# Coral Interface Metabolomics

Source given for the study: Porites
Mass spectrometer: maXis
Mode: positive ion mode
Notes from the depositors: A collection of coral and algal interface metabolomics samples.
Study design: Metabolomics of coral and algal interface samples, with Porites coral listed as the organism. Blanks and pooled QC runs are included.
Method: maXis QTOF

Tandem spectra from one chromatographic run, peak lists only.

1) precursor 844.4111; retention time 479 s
strong (>30%): 433.1984 434.1999
medium (5-30%): 157.0992 289.1830 330.6719 412.2203 413.2157 435.2007 436.2140 842.4077
weak (<5%): 408.2053 459.2713 507.2655 805.3846

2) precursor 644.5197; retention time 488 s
strong (>30%): 95.0729 262.2463 500.4834 518.4920 519.5038
medium (5-30%): 80.9327 83.0336 87.9637 123.1071 263.2491 280.2616 374.7183 501.4811 502.5038

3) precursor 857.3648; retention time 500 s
strong (>30%): 857.3659
medium (5-30%): 213.0828 318.1973 343.1906 365.2014 432.6994 455.1690 458.1511 509.2639 553.1277 592.6124 747.4232 839.4612 841.3917

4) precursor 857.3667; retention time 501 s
strong (>30%): 857.3651
medium (5-30%): 212.0395 213.1642 245.1522 343.1893 351.1655 433.1941 447.2563 509.2480 526.8461 660.4984 728.4754 804.5104 848.3145

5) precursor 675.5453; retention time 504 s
strong (>30%): 184.0653
medium (5-30%): 131.0739 153.0811 167.0394 180.0799 185.0663 186.0727 211.1172 268.1336 321.2795 371.1254 386.7465 390.1708 397.1321

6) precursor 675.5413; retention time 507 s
strong (>30%): 184.0647
medium (5-30%): 86.0922 183.1285 185.0665 253.1471 309.2157 320.1436 331.0261 365.0382 442.7440 501.0922 558.2861 559.2694 582.4028

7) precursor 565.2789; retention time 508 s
strong (>30%): 565.2790
medium (5-30%): 137.0467 152.0055 156.1089 204.1108 287.0156 365.4066 446.2097 449.2416 451.2080 485.0604 487.2168 534.2740 547.2761

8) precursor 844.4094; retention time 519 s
strong (>30%): 433.1978 434.1989 844.4142
medium (5-30%): 187.1507 196.8581 211.0390 325.2501 367.3015 413.2279 435.2097 517.7733 548.6302 841.3847 842.4015

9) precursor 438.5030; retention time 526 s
strong (>30%): 438.5009
medium (5-30%): 45.9265 98.9711 112.9896 123.0720 128.0642 129.0425 190.1052 219.1796 278.1177 318.8969 323.2747 365.2364 373.8536

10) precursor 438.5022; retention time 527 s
strong (>30%): 438.5009
medium (5-30%): 78.0523 112.9853 122.9594 185.0528 196.8519 198.8541 211.0912 246.0620 259.2342 282.1233 295.1079 358.3205 405.2707

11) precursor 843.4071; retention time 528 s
strong (>30%): 433.1971 434.2031
medium (5-30%): 176.0609 190.0201 209.0943 256.8264 414.2400 431.1824 434.2709 472.6506 579.4614 782.5157 841.3960 843.4110

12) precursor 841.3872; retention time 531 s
strong (>30%): 431.1839 433.1954 434.1981
medium (5-30%): 233.0177 233.0905 254.8168 256.9952 370.7393 409.1963 410.2076 411.2148 436.5213 437.2207 839.3677

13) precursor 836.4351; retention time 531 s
strong (>30%): 409.1996 410.1992
medium (5-30%): 145.0836 175.0716 197.1086 227.0989 237.1569 327.1552 328.1607 343.1865 411.2110 431.1818 433.2082 455.2470

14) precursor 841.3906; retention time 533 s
strong (>30%): 409.1979 433.1974
medium (5-30%): 123.0366 251.0831 309.1776 343.1875 393.2068 410.2060 411.2154 412.2150 431.1845 432.1835 434.2020 841.3869

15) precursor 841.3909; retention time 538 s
strong (>30%): 410.2022 431.1783 433.1950
medium (5-30%): 141.0318 154.0493 201.0945 255.0898 339.1518 409.1962 411.2141 413.3057 434.1997 435.1806 841.3884

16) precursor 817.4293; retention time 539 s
strong (>30%): 817.4266
medium (5-30%): 184.0625 203.1325 215.1026 222.8768 283.1662 390.2025 409.2760 433.1982 437.1948 452.2500 519.4401 776.4249 815.3994

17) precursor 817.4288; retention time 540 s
strong (>30%): 817.4282
medium (5-30%): 201.0834 215.0988 328.1981 451.2547 528.2601 778.4317 800.4114
weak (<5%): 109.0182 120.0732 123.0322 207.0870 367.2180 449.2346

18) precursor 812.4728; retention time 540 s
strong (>30%): 215.1002 451.2497 777.4370
medium (5-30%): 153.0453 175.0651 216.1033 243.1355 327.1937 328.1951 367.1813 367.2205 407.1854 409.1931 778.4383

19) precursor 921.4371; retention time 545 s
strong (>30%): 184.0577 302.8205 337.0060 337.1009 352.9107 372.7121 412.2271 430.7007 455.0078 490.2491 492.2626 502.9939 542.6122 921.4366

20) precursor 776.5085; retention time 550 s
strong (>30%): 153.0462 349.2713 350.2708 593.3530 594.3495
medium (5-30%): 105.0589 107.9560 275.1682 366.2931 386.6920 451.2552 525.3200 575.3396 595.3425

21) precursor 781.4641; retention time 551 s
strong (>30%): 258.8161 433.1983 781.4675
medium (5-30%): 150.0537 154.0519 241.1506 256.8178 264.8465 291.0684 338.1060 349.2732 370.7328 512.3064 594.3458

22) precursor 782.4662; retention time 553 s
strong (>30%): 433.1922 782.4648
medium (5-30%): 51.9298 160.0381 176.0607 179.1366 217.1297 351.2621 372.7429 376.7219 480.2739 501.2566 610.5938 615.3280

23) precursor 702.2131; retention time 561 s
strong (>30%): 223.0570 299.0560 355.0689 356.0664 359.0294 371.0971 429.0876
medium (5-30%): 147.0555 149.0340 225.0430 300.0571 341.0179 360.0316 372.1035

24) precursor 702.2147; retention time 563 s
strong (>30%): 223.0566 285.0054 300.0591 341.0118 355.0674 356.0687 357.0616 371.0970 429.0856
medium (5-30%): 225.0379 281.0470 299.0630 361.0225 372.0922

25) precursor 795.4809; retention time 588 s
strong (>30%): 795.4795
medium (5-30%): 177.0751 184.0664 207.0552 363.2896 364.2902 386.3200 426.7782 433.1896 448.6653 518.6601 608.3679 609.3851 629.3445

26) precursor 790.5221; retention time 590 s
strong (>30%): 153.0448 363.2858 479.2772 608.3754
medium (5-30%): 138.8937 175.0675 215.0991 258.8160 355.2248 364.2885 411.2450 480.2812 563.4613 607.3629

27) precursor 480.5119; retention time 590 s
strong (>30%): 480.5108
medium (5-30%): 103.9996 112.0677 123.0286 124.0794 127.8278 167.0314 187.0689 198.0443 228.2315 253.0677 254.8164 256.2572 337.1591

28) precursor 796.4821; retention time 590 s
strong (>30%): 161.0430 184.0625 199.1538 256.8160 256.9215 386.9021 433.2663 481.2890 796.4821
medium (5-30%): 110.0897 206.9835 334.2053 372.7579 439.1535

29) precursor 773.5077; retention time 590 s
strong (>30%): 223.0524 299.0583 355.0628 359.0241 371.0998 429.0853
medium (5-30%): 167.0445 256.8164 281.0450 356.0651 372.1029 415.0401 430.0902 773.5134

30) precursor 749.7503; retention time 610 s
strong (>30%): 370.7363 372.7340 428.7030 430.6911 432.6936
medium (5-30%): 256.8143 314.7722 425.7413 427.7407 429.7303 434.6851 481.6958 483.6983 488.6512

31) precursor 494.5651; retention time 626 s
strong (>30%): 494.5633
medium (5-30%): 89.0488 140.8905 169.0420 184.8844 242.2745 242.8485 256.8140 270.3100 271.0488 307.0994 366.1336 411.0464 447.1603

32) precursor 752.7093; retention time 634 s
strong (>30%): 372.7334 376.7352 428.6939 430.6937 432.6918 434.6901 483.6989 486.6581 488.6567
medium (5-30%): 198.8599 374.7271 429.7313 485.7000 490.6578

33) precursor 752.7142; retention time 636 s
strong (>30%): 374.7344 430.6970 434.6860 486.6632 488.6532
medium (5-30%): 196.8547 254.8253 256.8182 370.7367 372.7382 376.7405 428.7005 429.7309 432.6961

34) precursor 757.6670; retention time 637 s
strong (>30%): 254.8194 372.7329 430.6925 432.6911 488.6570 490.6569 492.6504 546.6112 548.6093
medium (5-30%): 196.8546 374.7334 376.7285 434.6891 616.5893

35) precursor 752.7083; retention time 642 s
strong (>30%): 372.7327 428.6974 430.6936 432.6875 434.6866 487.6933 488.6516
medium (5-30%): 190.0771 254.8170 374.7339 378.7971 483.6996 485.6894 486.6585

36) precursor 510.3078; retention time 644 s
strong (>30%): 508.5776
medium (5-30%): 87.0577 99.0340 132.0745 133.0818 162.9888 196.8570 245.1423 283.3091 315.1827 336.1557 347.1047 413.1633 510.3026

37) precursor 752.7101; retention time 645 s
strong (>30%): 254.8160 430.6958 432.6922 486.6559 488.6589 490.6525
medium (5-30%): 372.7350 374.7325 425.7444 434.6863 436.6846 483.6941 485.6945 544.6130

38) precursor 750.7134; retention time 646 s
strong (>30%): 370.7352 372.7339 374.7356 376.7309 427.7323 428.6979 430.6926 432.6927 486.6584
medium (5-30%): 254.8182 256.8158 434.6871 485.6950 488.6566

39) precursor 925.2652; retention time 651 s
strong (>30%): 355.0661 371.0962
medium (5-30%): 223.0571 299.0568 356.0680 358.0653 359.0252 360.0229 372.0976 373.0828 429.0838 445.1150 446.1211 922.0009

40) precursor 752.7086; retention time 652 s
strong (>30%): 256.8134 374.7341 429.7315 430.6919 432.6898 483.6964 486.6539 488.6528
medium (5-30%): 208.8895 372.7360 376.7262 427.7302 428.7003 510.5653

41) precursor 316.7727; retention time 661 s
strong (>30%): 105.0243 126.0541 167.0909 198.8571 204.1169 217.1067 219.2149 245.1304 256.1135 267.2135 273.1396 273.1783 305.1642 315.1651

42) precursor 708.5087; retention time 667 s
strong (>30%): 495.2618 551.3250 552.3339 607.3923 608.3906 663.4517 664.4594
medium (5-30%): 150.0535 166.0823 439.2027 496.2721 553.3268 554.3429 708.5101

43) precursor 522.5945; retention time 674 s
strong (>30%): 522.5936
medium (5-30%): 118.0725 140.9016 171.0606 198.8553 212.9807 251.0820 276.0812 312.3232 317.1654 333.2060 371.1815 405.2092 439.1902

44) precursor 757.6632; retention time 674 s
strong (>30%): 428.7013 430.6911 432.6900 436.6815 486.6543 488.6517 490.6519
medium (5-30%): 82.9319 254.8170 256.8139 434.6843 544.6183 546.6110 548.6203

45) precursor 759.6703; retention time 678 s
strong (>30%): 256.8145 428.7044 430.6980 434.6900 488.6558 490.6546 492.6552 546.6099 548.6084
medium (5-30%): 196.8560 258.8104 370.7411 372.7344 550.6118

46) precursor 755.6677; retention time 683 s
strong (>30%): 432.6904 434.6864 486.6535 488.6526 490.6514
medium (5-30%): 198.8558 256.8173 370.7372 372.7369 430.6967 436.6903 484.7324 544.6179 546.6132

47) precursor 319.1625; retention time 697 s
strong (>30%): 213.1064 319.1630
medium (5-30%): 80.9309 129.0310 149.0627 184.1009 205.0690 215.1189 236.1025 237.1064 248.0991 254.0810 261.1064 278.1291

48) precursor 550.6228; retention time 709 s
strong (>30%): 550.6282
medium (5-30%): 149.0251 169.0264 177.0618 184.9082 198.8522 212.0307 216.2137 242.9346 256.8199 296.2560 365.2014 434.1028 547.3456

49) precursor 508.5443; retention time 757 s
strong (>30%): 508.5443
medium (5-30%): 103.9959 107.9932 117.0814 138.8988 196.8590 206.8869 230.0053 253.2614 254.2399 273.1342 372.1604 451.2680 506.3576

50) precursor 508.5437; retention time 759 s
strong (>30%): 508.5435
medium (5-30%): 103.0836 120.9727 176.0640 257.0947 276.0301 284.2921 292.1688 320.1411 343.1844 352.3483 365.1951 365.2559 453.1456

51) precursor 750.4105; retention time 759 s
strong (>30%): 709.3830 710.3893 711.3811
medium (5-30%): 196.8609 256.8166 258.8112 372.7356 427.7313 430.6971 432.6887 434.6904 510.5563 712.3994 713.4087

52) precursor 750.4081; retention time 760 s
strong (>30%): 709.3812 710.3863
medium (5-30%): 254.8122 256.8158 372.7361 376.7267 425.7461 427.7416 428.7022 430.6998 432.6919 486.6533 711.3857 712.3839

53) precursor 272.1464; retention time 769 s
strong (>30%): 148.0757 213.1052 230.1382 231.1353
medium (5-30%): 107.0490 132.0591 146.0696 173.0144 190.1134 191.1262 204.0998 217.1564 232.1236 272.1494

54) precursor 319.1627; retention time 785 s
strong (>30%): 213.1052 319.1653
medium (5-30%): 107.0449 109.0646 211.0566 212.0955 214.1020 223.0888 236.0999 237.1101 238.1036 261.1091 278.1360 287.1171
